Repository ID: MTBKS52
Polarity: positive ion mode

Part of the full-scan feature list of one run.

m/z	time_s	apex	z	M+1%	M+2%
496.454	994	2.1e1	-	-	-
186.153	994	1.5e1	-	-	-
143.959	994	1.5e1	-	-	-
636.599	995	6.1e1	-	-	-
538.489	995	5.8e1	-	-	-
644.556	995	5.1e1	-	-	-
660.592	995	5.0e1	-	-	-
581.550	995	4.1e1	-	-	-
229.135	995	3.2e1	-	-	-
684.595	995	2.5e1	-	-	-
535.451	995	2.4e1	-	-	-
646.572	995	5.7e1	-	-	-
595.556	995	5.0e1	-	-	-
273.160	995	4.1e1	-	-	-
673.583	995	2.6e1	-	-	-
685.583	995	2.0e1	-	-	-
662.594	996	5.4e1	-	-	-
226.947	996	4.9e1	-	-	-
651.617	996	3.6e1	-	-	-
712.608	996	1.9e1	-	-	-
533.446	996	1.8e1	-	-	-
464.383	996	1.7e1	-	-	-
608.566	996	7.1e1	-	-	-
623.574	996	4.6e1	-	-	-
665.605	996	2.8e1	-	-	-
586.480	996	2.6e1	-	-	-
427.281	996	2.4e1	-	-	-
717.642	996	1.9e1	-	-	-
515.332	996	1.9e1	-	-	-
639.497	996	1.7e1	-	-	-
620.572	997	7.3e1	-	-	-
648.590	997	6.1e1	-	-	-
508.455	997	3.7e1	-	-	-
601.504	997	3.4e1	-	-	-
600.511	997	3.1e1	-	-	-
304.963	997	2.0e1	-	-	-
744.658	997	1.4e1	-	-	-
650.612	997	6.3e1	-	-	-
536.479	997	4.6e1	-	-	-
265.960	997	4.5e1	-	-	-
591.506	997	4.5e1	-	-	-
397.297	997	3.9e1	-	-	-
512.483	997	3.6e1	-	-	-
629.534	997	3.3e1	-	-	-
535.458	997	2.8e1	-	-	-
716.655	997	2.7e1	-	-	-
525.483	997	2.5e1	-	-	-
103.962	997	2.3e1	-	-	-
506.432	997	2.3e1	-	-	-
500.474	997	1.6e1	-	-	-
582.555	998	6.4e1	1	41	-
614.510	998	4.4e1	-	-	-
714.633	998	2.3e1	-	-	-
732.658	998	2.2e1	-	-	-
538.503	998	5.7e1	-	-	-
598.555	998	3.6e1	-	-	-
705.642	998	1.9e1	-	-	-
167.034	999	4.8e1	-	-	-
560.482	999	3.4e1	-	-	-
537.478	999	2.3e1	-	-	-
279.149	1000	7.6e1	-	-	-
610.581	1000	6.2e1	-	-	-
652.612	1000	5.2e1	-	-	-
621.561	1000	4.2e1	-	-	-
609.566	1000	4.1e1	-	-	-
422.312	1000	2.7e1	-	-	-
573.468	1000	2.3e1	-	-	-
528.518	1000	1.9e1	-	-	-
622.573	1000	6.4e1	-	-	-
676.619	1000	4.9e1	-	-	-
674.599	1000	4.5e1	-	-	-
666.631	1000	4.2e1	-	-	-
524.476	1000	4.0e1	-	-	-
429.223	1000	3.0e1	-	-	-
102.133	1000	2.9e1	-	-	-
783.518	1001	6.5e1	-	-	-
589.505	1001	3.7e1	-	-	-
563.492	1001	3.3e1	-	-	-
702.638	1001	3.2e1	-	-	-
567.523	1001	3.8e1	-	-	-
522.470	1001	3.4e1	-	-	-
698.579	1001	2.2e1	-	-	-
184.988	1001	1.5e1	-	-	-
578.526	1002	7.2e1	-	-	-
692.639	1002	3.8e1	-	-	-
642.546	1002	3.2e1	-	-	-
597.574	1002	3.0e1	-	-	-
689.615	1002	2.8e1	-	-	-
532.440	1002	1.9e1	-	-	-
698.616	1002	1.8e1	-	-	-
521.453	1002	1.6e1	-	-	-
554.519	1002	5.9e1	1	41	-
688.624	1002	3.7e1	-	-	-
623.586	1002	3.4e1	-	-	-
600.503	1002	3.1e1	-	-	-
572.469	1002	2.2e1	-	-	-
625.608	1002	2.1e1	-	-	-
494.432	1002	2.0e1	-	-	-
657.550	1002	1.9e1	-	-	-
648.599	1003	6.4e1	-	-	-
658.571	1003	4.7e1	1	57	-
702.625	1003	3.5e1	-	-	-
673.596	1003	3.1e1	-	-	-
679.636	1003	2.5e1	-	-	-
624.591	1003	5.5e1	-	-	-
602.522	1003	4.9e1	-	-	-
603.515	1003	4.5e1	-	-	-
496.451	1003	2.8e1	-	-	-
587.470	1003	2.6e1	-	-	-
186.152	1003	1.5e1	-	-	-
636.599	1004	6.6e1	-	-	-
576.508	1004	6.4e1	-	-	-
630.555	1004	4.7e1	-	-	-
628.538	1004	4.1e1	-	-	-
684.596	1004	3.1e1	-	-	-
651.610	1004	2.6e1	-	-	-
146.979	1004	2.6e1	-	-	-
663.603	1004	2.6e1	-	-	-
587.483	1004	2.5e1	-	-	-
527.501	1004	2.2e1	-	-	-
547.462	1004	2.1e1	-	-	-
693.585	1004	1.9e1	-	-	-
582.549	1004	6.8e1	-	-	-
562.497	1004	5.1e1	-	-	-
441.290	1004	2.9e1	-	-	-
102.135	1004	2.5e1	-	-	-
541.522	1004	2.1e1	-	-	-
427.276	1004	1.9e1	-	-	-
571.429	1004	1.5e1	-	-	-
694.641	1005	3.3e1	-	-	-
730.644	1005	2.7e1	-	-	-
661.601	1005	2.4e1	-	-	-
484.453	1005	1.9e1	-	-	-
102.099	1005	1.5e1	-	-	-
608.560	1005	8.3e1	-	-	-
566.526	1005	6.9e1	-	-	-
616.535	1005	4.3e1	-	-	-
273.161	1005	3.9e1	-	-	-
215.119	1005	3.0e1	-	-	-
679.613	1005	2.6e1	-	-	-
570.454	1005	2.4e1	-	-	-
528.510	1005	2.2e1	-	-	-
594.553	1006	7.9e1	-	-	-
579.527	1006	5.5e1	-	-	-
581.541	1006	3.8e1	-	-	-
649.586	1006	3.5e1	-	-	-
539.509	1006	3.1e1	-	-	-
511.473	1006	2.1e1	-	-	-
559.335	1006	1.9e1	-	-	-
709.602	1006	1.9e1	-	-	-
664.620	1006	5.7e1	-	-	-
676.617	1006	4.6e1	-	-	-
678.639	1006	4.6e1	-	-	-
569.544	1006	4.2e1	-	-	-
526.497	1006	3.8e1	-	-	-
635.593	1006	3.6e1	-	-	-
637.600	1006	3.6e1	-	-	-
598.487	1006	2.5e1	-	-	-
558.061	1006	2.4e1	-	-	-
544.445	1006	2.3e1	-	-	-
471.310	1006	2.0e1	-	-	-
726.613	1006	1.7e1	-	-	-
669.552	1006	1.6e1	-	-	-
546.462	1007	4.0e1	-	-	-
668.596	1007	3.6e1	-	-	-
617.542	1007	3.5e1	-	-	-
732.655	1007	2.7e1	-	-	-
415.255	1007	2.1e1	-	-	-
724.631	1007	1.9e1	-	-	-
186.149	1007	1.8e1	-	-	-
557.433	1007	1.4e1	-	-	-
604.536	1007	6.8e1	-	-	-
557.065	1007	6.2e1	-	-	-
690.631	1007	4.6e1	-	-	-
560.473	1007	3.1e1	-	-	-
521.097	1007	2.9e1	-	-	-
217.097	1007	2.0e1	-	-	-
567.164	1007	1.9e1	-	-	-
596.567	1008	7.4e1	-	-	-
520.102	1008	4.4e1	-	-	-
633.556	1008	4.1e1	-	-	-
521.109	1008	3.8e1	-	-	-
545.431	1008	2.9e1	-	-	-
718.660	1008	2.7e1	-	-	-
546.081	1008	2.1e1	-	-	-
533.445	1008	1.9e1	-	-	-
634.577	1008	7.2e1	-	-	-
590.518	1008	6.0e1	-	-	-
540.516	1008	5.8e1	-	-	-
609.571	1008	4.8e1	-	-	-
588.499	1008	4.1e1	-	-	-
512.476	1008	2.9e1	-	-	-
102.131	1008	1.9e1	-	-	-
383.256	1008	1.7e1	-	-	-
565.140	1009	5.2e1	-	-	-
576.505	1009	5.0e1	-	-	-
158.965	1009	3.7e1	-	-	-
686.599	1009	3.7e1	-	-	-
611.573	1009	3.6e1	-	-	-
614.516	1009	3.3e1	-	-	-
